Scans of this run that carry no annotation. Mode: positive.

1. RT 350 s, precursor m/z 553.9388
133.0860 54
195.1308 30
227.1986 100
325.7731 30
340.3595 34
358.3279 33
360.3098 42
424.2922 33
520.8693 49
552.3604 35

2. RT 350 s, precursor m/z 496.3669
104.1067 50
124.9997 37
133.0881 50
184.0752 100
324.7683 32
325.2789 27
346.7861 41
478.3317 34
487.8708 99
488.3713 34

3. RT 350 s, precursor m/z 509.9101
177.1098 89
183.1830 68
227.2001 82
228.2075 55
288.7515 57
302.7621 55
333.2436 52
477.3519 73
496.7642 59
508.3363 100

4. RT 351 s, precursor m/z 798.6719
109.0303 25
227.2010 100
282.3171 39
292.2141 53
296.3344 40
322.2269 24
518.3210 58
559.8394 25
574.3863 28
795.5526 25

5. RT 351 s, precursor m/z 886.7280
282.3146 64
283.1506 50
296.3318 100
310.3051 78
328.3211 78
380.2624 74
424.2922 62
532.4573 82
603.5532 52
754.5989 54

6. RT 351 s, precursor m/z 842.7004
172.0558 81
225.1424 76
227.1970 92
292.2155 95
296.3320 97
297.3369 100
336.2321 89
337.2443 86
380.2643 95
688.7747 76

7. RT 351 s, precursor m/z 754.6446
114.0887 44
191.0834 42
227.1977 76
248.1884 100
251.0778 42
287.1536 44
292.2141 97
297.3335 55
724.4252 60
751.4295 50

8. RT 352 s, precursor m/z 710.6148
149.1014 49
211.1521 47
227.2010 91
247.1491 47
296.3289 100
328.3163 51
336.2352 64
337.1120 79
338.1906 47
426.2452 49

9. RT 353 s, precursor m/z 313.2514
105.0350 17
105.0788 19
149.0595 100
160.1178 15
195.0892 16
207.0782 15
240.2375 17
275.1939 15
310.3102 19
311.3079 58

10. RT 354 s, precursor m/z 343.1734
91.0559 3
105.0337 48
106.0353 5
121.1038 3
138.0888 5
163.0754 100
164.0804 20
341.2086 6
341.2426 5
341.3530 8

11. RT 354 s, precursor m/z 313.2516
91.0540 21
96.0865 21
105.0323 32
106.0851 41
149.0588 100
235.0051 22
246.0626 19
278.2143 19
289.0963 19
296.2905 21

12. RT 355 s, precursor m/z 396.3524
133.0852 30
178.1185 8
185.1936 9
239.1491 44
240.1507 7
291.2570 9
296.2952 9
335.2755 9
379.3057 100
380.3088 28

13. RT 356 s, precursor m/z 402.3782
125.0070 15
141.1670 14
177.1125 15
231.1362 14
283.2656 100
284.2711 32
306.2280 14
318.6927 15
365.1444 16
382.2041 14

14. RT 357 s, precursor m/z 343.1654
105.0335 23
106.0357 3
133.9392 1
143.0726 1
163.0759 100
164.0783 12
282.2814 1
296.2934 2
323.2340 1
341.3520 3

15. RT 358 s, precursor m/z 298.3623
95.0893 10
97.1045 11
197.1522 9
222.2283 11
239.2352 11
257.2484 100
258.2423 14
275.2562 27
276.2551 9
279.2278 12

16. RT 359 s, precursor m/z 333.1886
105.0345 24
147.1198 9
149.0592 100
150.0640 21
191.0559 8
225.1573 8
247.2366 8
253.2162 48
293.2146 8
331.1892 11

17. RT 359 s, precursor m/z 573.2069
125.0981 83
129.0763 77
191.1246 73
209.1528 80
227.1258 100
251.1691 83
346.1784 80
383.2442 83
499.3066 77
553.3455 100

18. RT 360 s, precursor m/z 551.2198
105.0330 18
133.0869 9
149.0603 100
150.0622 14
177.1109 5
193.0857 46
194.0900 7
341.1015 13
385.1357 6
527.9929 6

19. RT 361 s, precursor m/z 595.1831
123.0430 7
149.0234 32
157.1256 7
193.0510 32
219.0625 11
385.0908 32
577.1337 100
578.1359 28
579.1436 8
593.3261 12

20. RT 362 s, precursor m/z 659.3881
164.0774 10
227.0886 9
261.1506 8
309.1992 7
309.2806 13
317.2073 15
365.1354 100
366.1400 42
367.1453 8
439.0561 7

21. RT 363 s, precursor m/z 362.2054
105.0339 32
106.0371 3
163.0759 100
164.0793 13
165.0813 2

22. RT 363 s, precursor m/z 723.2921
210.0268 3
253.0178 6
325.1849 3
365.1429 4
379.1528 4
381.1111 100
382.1134 28
383.1124 15
454.2110 3
572.2175 4

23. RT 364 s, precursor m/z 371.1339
105.0330 86
163.0757 100
164.0794 7
283.2639 64
284.2732 12
295.0444 7
309.0909 8
310.0948 13
310.3101 11
369.3524 7

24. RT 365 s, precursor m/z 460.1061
107.0486 39
135.0805 30
163.0759 40
164.0793 20
173.0944 20
191.1069 100
192.1111 18
309.2013 11
310.0515 25
338.0484 17

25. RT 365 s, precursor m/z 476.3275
135.0790 36
173.0945 7
190.0953 6
191.1066 100
235.1363 9
253.1390 7
309.2057 28
323.1668 9
324.1679 8
459.2678 15

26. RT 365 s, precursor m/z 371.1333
105.0339 84
106.0374 15
163.0753 100
164.0794 10
283.2622 19
295.0422 14
310.3081 9
311.0565 9
353.2721 11
369.3428 11

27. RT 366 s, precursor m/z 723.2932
105.0318 9
161.0954 4
287.0985 4
379.1510 7
381.1104 100
382.1128 23
383.1121 15
384.1194 5
533.3193 4
721.4681 4

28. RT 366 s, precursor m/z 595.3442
105.0341 29
177.0908 100
178.0943 17
273.1674 31
309.2745 14
377.1959 38
401.2178 29
402.2211 14
473.2723 14
577.3008 17

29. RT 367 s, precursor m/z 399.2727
98.9845 8
105.0332 9
163.0751 48
199.0730 100
200.0778 6
271.1538 6
296.2968 7
299.1628 65
300.1658 10
343.1811 6

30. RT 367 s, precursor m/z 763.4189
146.9812 8
203.0451 2
221.0556 4
321.1441 5
365.1367 12
366.1401 3
421.2324 100
422.2365 22
423.2409 3
424.2477 2

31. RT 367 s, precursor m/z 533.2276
105.0334 9
163.0753 13
319.0475 5
362.1281 100
363.1314 8
381.1015 5
399.1112 11
503.1385 14
504.1424 6
521.1453 4

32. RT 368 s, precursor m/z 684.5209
284.3328 10
285.3337 8
286.3132 7
294.3168 7
306.3156 14
324.3264 94
325.3291 25
326.3320 8
342.3355 100
343.3401 16

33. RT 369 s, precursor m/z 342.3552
105.0337 28
106.0375 4
163.0755 100
164.0796 9
324.3243 10
325.3282 2
340.3570 2

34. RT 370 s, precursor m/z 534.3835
133.0861 18
209.1114 9
227.1997 100
228.2073 12
525.8414 41
526.3431 25
526.8513 14
527.3425 15
528.3243 13
531.3663 12

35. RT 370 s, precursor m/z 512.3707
133.0883 15
227.2003 100
228.2044 18
347.2739 7
503.8256 36
504.3336 18
506.3057 44
506.8130 14
509.8366 8
510.3529 8

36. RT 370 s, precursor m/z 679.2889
227.2013 9
253.0187 6
337.1055 44
337.2075 9
338.1079 7
365.1352 100
366.1392 33
486.3393 6
671.9773 9
677.3821 8

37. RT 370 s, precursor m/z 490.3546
227.2008 100
228.2029 32
436.2193 6
481.8184 28
482.3175 24
482.8175 5
484.2940 29
484.7955 15
485.2980 10
487.3413 6

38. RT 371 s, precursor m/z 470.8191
227.2015 100
228.2041 17
459.8024 16
460.3057 12
461.3061 8
462.2811 41
462.7806 15
463.2823 9
468.3871 8
468.8194 16

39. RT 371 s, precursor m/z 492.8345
227.1996 100
228.2056 28
481.8127 45
482.3181 18
484.2914 28
484.7990 15
485.2991 12
490.3259 27
490.8380 14
491.3327 20

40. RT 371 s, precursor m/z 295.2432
107.0843 16
111.0776 15
125.0936 18
147.1188 15
151.1123 34
193.1216 16
249.2189 16
257.2489 25
277.2160 100
278.2237 15

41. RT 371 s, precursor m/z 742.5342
213.1094 6
227.2010 100
228.2063 31
255.2260 7
399.1774 7
400.3759 6
725.4691 28
726.4714 20
727.4628 6
738.4291 7

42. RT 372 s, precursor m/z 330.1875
91.0540 38
121.0284 10
149.0232 100
149.0591 5
150.0257 11
151.0270 4
167.0343 4
205.0865 32
239.0692 4
313.1418 4

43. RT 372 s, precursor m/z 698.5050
111.0438 11
133.0876 10
227.1997 100
228.2050 31
243.1225 9
399.1771 21
400.1855 18
401.1920 10
681.4429 68
682.4451 12

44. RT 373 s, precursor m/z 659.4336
160.0096 21
181.0982 22
229.2039 29
256.2357 30
351.0987 100
377.1936 31
383.2601 25
459.2212 24
579.4645 23
639.4185 25

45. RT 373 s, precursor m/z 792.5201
149.0941 75
152.9864 79
163.0747 79
169.0983 75
422.2933 86
575.8855 100
622.9557 82
657.9816 100
688.3154 79
789.5265 93

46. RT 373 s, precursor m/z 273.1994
129.0675 24
142.0732 22
169.0994 23
182.1087 42
197.1314 58
210.1027 52
212.1601 36
225.1238 51
255.1724 100
256.1730 33

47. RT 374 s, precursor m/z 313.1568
91.0544 46
92.0574 5
121.0268 6
149.0237 100
149.0600 13
150.0272 11
150.0609 3
205.0879 7
220.0258 2
277.2163 4

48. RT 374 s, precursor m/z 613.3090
133.0843 8
239.1846 5
272.7563 5
301.1434 22
335.1265 100
336.1276 21
337.1044 27
353.2310 5
360.7952 5
601.0547 6

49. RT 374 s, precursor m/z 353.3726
97.0746 56
108.0774 34
131.0875 31
139.1217 53
141.1011 77
153.1445 36
181.1682 40
226.0651 31
309.3264 100
335.3479 33

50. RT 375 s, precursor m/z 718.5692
133.0860 46
255.2334 51
287.2500 42
335.1335 43
336.1278 52
381.9824 45
547.3388 46
701.5161 45
702.5260 93
716.4312 100

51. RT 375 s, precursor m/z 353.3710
97.0743 42
98.0818 40
125.1038 53
141.1015 62
209.2026 46
225.1214 27
309.3270 100
321.3387 26
330.2003 27
351.2129 34

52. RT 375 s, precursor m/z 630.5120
133.0838 48
177.1071 31
256.2293 31
317.2107 42
335.1288 47
613.4498 100
614.4557 64
615.4710 22
628.3710 33
628.4508 29

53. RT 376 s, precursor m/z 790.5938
227.2011 100
228.2013 16
255.2309 13
330.7368 8
341.2737 12
381.2328 8
517.7819 11
520.7494 8
773.5251 21
779.9644 8

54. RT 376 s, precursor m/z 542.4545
133.0848 23
177.1104 27
221.1384 18
243.2309 13
244.2352 9
261.1115 8
287.2583 13
371.2270 20
525.3997 100
526.4009 30

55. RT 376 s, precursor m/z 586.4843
133.0853 30
211.2068 16
243.2332 15
255.2291 18
265.1638 11
324.3572 13
415.2603 13
569.4274 100
570.4280 54
584.4308 11

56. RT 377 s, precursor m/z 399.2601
133.0854 27
151.0962 84
152.0987 18
153.0986 12
257.2471 8
310.3122 14
319.2838 100
320.2861 33
338.3369 19
354.3351 26

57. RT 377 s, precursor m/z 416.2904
133.0880 7
141.1129 6
151.0960 42
257.2466 8
301.2798 4
310.3095 10
319.2832 100
320.2878 21
336.3072 7
369.1765 4

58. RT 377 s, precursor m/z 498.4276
133.0860 33
177.1120 23
199.2052 25
221.1413 17
243.2317 22
244.2352 17
287.2598 22
327.2000 34
481.3723 100
482.3768 39

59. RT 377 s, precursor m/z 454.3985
133.0851 20
155.1819 8
177.1107 12
195.1215 7
243.2309 9
283.1753 24
351.1466 9
369.1566 8
437.3455 100
438.3527 24

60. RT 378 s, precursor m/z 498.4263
133.0882 11
141.1144 15
177.1110 8
243.2329 16
287.2493 9
327.2021 27
481.3730 100
482.3704 22
483.3863 12
496.8259 9

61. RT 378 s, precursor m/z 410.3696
133.0862 41
134.0933 10
149.0589 10
177.1128 16
239.1481 38
240.1453 10
243.2314 12
287.2545 11
393.3224 100
394.3232 29

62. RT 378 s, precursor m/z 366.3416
133.0862 21
151.0980 13
155.1777 15
177.1115 19
195.1232 78
243.2287 21
324.3246 19
345.2056 23
349.2970 100
350.2993 17

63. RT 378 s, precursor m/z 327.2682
105.0711 9
118.0775 11
135.0429 23
146.0741 17
161.0962 100
162.1001 16
165.1631 11
267.2654 9
285.2783 21
286.2789 23

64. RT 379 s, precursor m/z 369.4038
134.0956 13
191.1045 16
264.2669 10
324.3264 100
325.3275 30
327.1974 12
345.2105 17
350.2948 13
355.0717 10
367.3625 11

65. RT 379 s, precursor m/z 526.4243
111.1182 12
133.0879 17
177.1097 10
199.1291 10
227.2013 100
228.2029 40
277.1374 10
382.8259 10
509.3679 44
510.3797 10

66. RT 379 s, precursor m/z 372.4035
97.1005 6
111.0427 5
258.2317 6
264.2663 9
320.1849 6
324.3261 23
325.3268 23
354.3002 7
369.3818 53
370.3875 100

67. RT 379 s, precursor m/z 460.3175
133.0849 21
177.1154 7
195.1194 19
220.9674 7
287.7319 7
363.3090 100
364.3141 24
367.1878 7
380.3245 9
457.3591 7

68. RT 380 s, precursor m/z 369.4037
105.0706 5
120.1034 6
279.2697 6
324.3251 100
325.3273 24
327.1957 15
328.2034 7
346.2091 10
350.2034 6
351.3912 6

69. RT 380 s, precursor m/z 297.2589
95.0861 29
109.1002 28
111.1161 16
127.1104 21
137.1349 20
169.1214 100
257.2472 62
261.2205 17
275.2538 20
279.2318 60

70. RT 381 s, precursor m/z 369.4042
133.0871 6
243.2119 6
324.3259 100
325.3303 22
327.1996 8
332.3041 6
335.2989 6
344.2204 6
345.2137 13
367.3676 8

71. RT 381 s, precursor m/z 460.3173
303.6745 12
303.7660 11
351.1639 11
363.3098 100
364.3108 16
380.3391 49
381.3384 14
392.1740 12
441.3489 16
457.8555 17

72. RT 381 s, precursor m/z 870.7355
139.0748 36
171.1285 31
310.3503 35
324.3201 41
324.3570 100
336.2369 33
380.2567 42
647.4468 32
717.4247 32
868.5225 32

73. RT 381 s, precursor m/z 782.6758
255.2318 73
256.2305 44
264.1825 42
324.3571 100
336.2447 68
380.2701 59
487.2372 58
779.9865 53
780.4732 68
780.9867 46

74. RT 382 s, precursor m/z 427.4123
118.1222 3
163.1559 1
239.1569 1
310.3092 2
324.3264 100
325.3283 22
326.3318 6
407.3277 1
425.3047 1
425.8329 1

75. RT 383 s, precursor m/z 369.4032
109.0967 10
115.0882 27
135.1198 12
165.1657 10
227.1256 16
267.0014 9
324.3273 100
325.3288 16
367.1479 13
367.3654 11

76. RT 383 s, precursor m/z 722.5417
109.0635 29
184.0720 56
308.1128 31
335.1366 31
365.1389 45
379.1499 51
380.1541 44
407.1512 31
705.4714 100
706.4803 72

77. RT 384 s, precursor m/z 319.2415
95.0854 53
149.0625 61
155.1158 53
157.1205 53
174.1431 50
189.0522 100
211.2126 76
247.2457 100
283.2608 89
299.2368 68

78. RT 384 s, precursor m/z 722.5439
133.0844 87
165.0899 67
227.1274 65
318.7138 63
332.2208 65
365.1381 100
379.1512 89
644.3471 56
705.4796 87
706.4880 80

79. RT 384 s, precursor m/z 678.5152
133.0845 40
247.2050 30
331.1743 43
337.1021 59
365.1308 55
366.1472 32
379.1492 67
661.4493 100
662.4605 41
675.3382 36

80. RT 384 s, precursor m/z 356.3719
105.0316 27
119.0486 13
155.0193 9
163.0740 53
177.0912 13
221.1803 9
295.2900 12
338.3419 100
339.3480 25
354.3641 10

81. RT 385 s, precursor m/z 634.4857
99.0557 32
133.0875 27
337.1042 35
338.1062 26
339.1554 39
387.2656 23
491.2794 59
617.4286 100
618.4297 81
619.4330 24

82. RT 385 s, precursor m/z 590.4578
133.0999 18
177.1131 23
211.1721 18
265.1658 21
291.2325 25
369.1806 20
447.2570 22
573.4010 100
574.3986 30
575.4027 22

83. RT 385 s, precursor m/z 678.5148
177.1158 24
255.1611 20
291.2268 31
337.1064 38
349.1849 21
365.1341 100
366.1353 19
379.1528 20
661.4509 78
662.4543 47

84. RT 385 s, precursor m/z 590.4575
111.0784 13
161.1130 24
183.9480 15
221.1390 22
249.1816 16
291.2335 25
339.7314 15
447.2530 25
573.3981 100
574.4042 47

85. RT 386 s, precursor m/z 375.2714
91.0540 47
105.0346 53
119.0496 36
137.1332 32
163.0776 71
177.0914 100
178.0981 37
316.1917 36
335.2026 34
353.2011 36

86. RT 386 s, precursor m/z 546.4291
133.0864 13
177.1108 14
209.1159 8
265.1560 8
335.2605 12
403.2332 26
486.3491 8
529.3727 100
530.3772 41
531.3715 8

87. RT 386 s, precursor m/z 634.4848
117.0680 35
132.0918 54
145.1058 39
207.1295 37
335.2508 35
456.3701 37
491.2841 46
529.3684 66
617.4263 100
618.4280 59

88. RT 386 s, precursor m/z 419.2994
149.0246 30
159.1155 31
163.0744 100
188.1021 36
273.2489 29
318.1567 32
318.6995 27
369.1638 27
377.3529 27
377.6812 30

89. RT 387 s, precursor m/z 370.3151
121.0645 10
133.0856 6
149.0940 5
165.0921 18
227.1287 100
228.1309 11
245.2179 5
282.2778 6
324.3239 17
325.3273 5

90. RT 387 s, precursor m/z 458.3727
133.0872 10
177.1084 9
209.1183 8
271.1537 8
291.2276 9
315.1803 100
316.1826 31
397.2968 9
441.3201 65
442.3236 16

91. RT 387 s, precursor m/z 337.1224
115.0834 100
133.0891 59
142.9395 36
193.0174 59
297.2282 54
335.2170 82

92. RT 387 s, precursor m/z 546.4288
121.0644 13
133.0858 20
177.1118 15
211.1345 7
291.2337 8
317.2439 7
335.2578 10
403.2346 19
529.3729 100
530.3754 27

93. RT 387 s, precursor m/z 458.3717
91.0539 6
118.0755 7
121.0646 20
133.0859 15
165.0892 11
291.2318 10
315.1807 100
316.1834 16
441.3218 63
442.3235 14

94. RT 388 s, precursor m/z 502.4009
133.0853 12
177.1102 10
335.2562 10
359.2077 41
360.2098 12
407.3339 31
441.3340 15
485.3478 100
486.3465 38
487.3575 17

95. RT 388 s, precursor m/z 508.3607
177.1147 10
188.1042 11
221.1359 9
259.1142 9
358.2068 9
421.2240 16
429.3168 100
430.3240 31
485.8146 10
506.3106 27

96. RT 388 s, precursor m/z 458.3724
133.0866 10
209.1150 8
221.1376 7
227.1284 7
291.2321 11
315.1801 100
316.1804 20
441.3216 65
442.3230 26
443.3258 10

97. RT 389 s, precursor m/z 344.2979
95.0815 7
105.0339 30
106.0499 50
123.1136 7
157.1255 9
159.1105 8
163.0753 100
164.0757 27
239.2428 10
326.2621 8

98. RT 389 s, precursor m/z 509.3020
133.0877 5
155.1010 3
166.0894 4
177.1118 4
229.2177 4
409.3391 5
429.3183 100
430.3232 18
431.3229 5
507.3299 29

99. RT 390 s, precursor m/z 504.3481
133.0856 15
177.1113 26
221.1380 17
359.2090 13
407.3355 100
408.3376 25
424.3638 39
485.3484 21
486.3481 18
498.8537 15

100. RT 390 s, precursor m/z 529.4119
133.0843 27
327.2065 29
509.4018 29
520.8688 88
521.3806 62
521.8704 27
523.3514 27
526.4286 100
527.4296 37
527.8843 51

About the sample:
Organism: Homo sapiens
MS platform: maXis
Material: skin swab
Title: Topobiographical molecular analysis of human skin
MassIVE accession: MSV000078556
